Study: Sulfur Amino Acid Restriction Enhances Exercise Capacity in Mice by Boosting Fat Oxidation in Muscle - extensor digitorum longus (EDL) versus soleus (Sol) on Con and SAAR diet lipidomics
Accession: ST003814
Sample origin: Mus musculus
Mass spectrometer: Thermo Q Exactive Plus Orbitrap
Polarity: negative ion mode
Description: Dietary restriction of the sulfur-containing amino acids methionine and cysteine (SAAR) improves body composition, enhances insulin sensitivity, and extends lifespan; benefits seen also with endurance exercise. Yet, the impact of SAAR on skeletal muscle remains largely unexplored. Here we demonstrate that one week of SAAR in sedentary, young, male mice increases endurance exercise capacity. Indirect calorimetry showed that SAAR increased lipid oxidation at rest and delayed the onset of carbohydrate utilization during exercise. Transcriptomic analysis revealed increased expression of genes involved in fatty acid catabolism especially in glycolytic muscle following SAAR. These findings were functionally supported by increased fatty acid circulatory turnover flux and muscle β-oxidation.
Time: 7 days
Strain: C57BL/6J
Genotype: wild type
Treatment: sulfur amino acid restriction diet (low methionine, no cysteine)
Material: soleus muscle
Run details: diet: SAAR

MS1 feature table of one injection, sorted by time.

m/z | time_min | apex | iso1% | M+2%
201.905 | 15.69 | 6.1e4 | - | -
708.627 | 15.69 | 6.0e4 | - | -
202.903 | 15.69 | 5.9e4 | - | -
257.176 | 15.69 | 5.8e4 | - | -
363.252 | 15.69 | 5.6e4 | - | -
317.125 | 15.69 | 5.5e4 | - | -
519.149 | 15.69 | 5.5e4 | - | -
297.135 | 15.69 | 5.3e4 | - | -
289.130 | 15.69 | 5.1e4 | - | -
729.648 | 15.69 | 4.8e4 | - | -
213.113 | 15.69 | 4.7e4 | - | -
239.093 | 15.69 | 4.6e4 | - | -
842.634 | 15.71 | 1.8e5 | 39 | -
806.608 | 15.71 | 1.3e5 | 56 | -
404.105 | 15.71 | 1.3e5 | - | -
257.103 | 15.71 | 1.1e5 | - | -
973.812 | 15.71 | 1.1e5 | 81 | -
221.852 | 15.71 | 9.6e4 | - | -
601.461 | 15.71 | 8.9e4 | - | -
791.637 | 15.71 | 8.4e4 | - | -
201.077 | 15.71 | 8.3e4 | - | -
315.181 | 15.71 | 8.2e4 | - | -
231.124 | 15.71 | 7.7e4 | - | -
259.155 | 15.71 | 7.6e4 | - | -
862.445 | 15.71 | 7.3e4 | - | -
788.561 | 15.71 | 7.1e4 | - | -
295.155 | 15.71 | 7.0e4 | - | -
860.448 | 15.71 | 7.0e4 | - | -
255.124 | 15.71 | 6.9e4 | - | -
501.206 | 15.71 | 6.8e4 | - | -
271.155 | 15.71 | 6.8e4 | - | -
259.082 | 15.71 | 6.8e4 | - | -
447.271 | 15.71 | 6.4e4 | - | -
301.166 | 15.71 | 6.4e4 | - | -
341.161 | 15.71 | 6.3e4 | - | -
217.108 | 15.71 | 6.2e4 | - | -
419.240 | 15.71 | 6.2e4 | - | -
506.205 | 15.71 | 6.1e4 | - | -
999.866 | 15.71 | 5.9e4 | - | -
826.637 | 15.71 | 5.9e4 | - | -
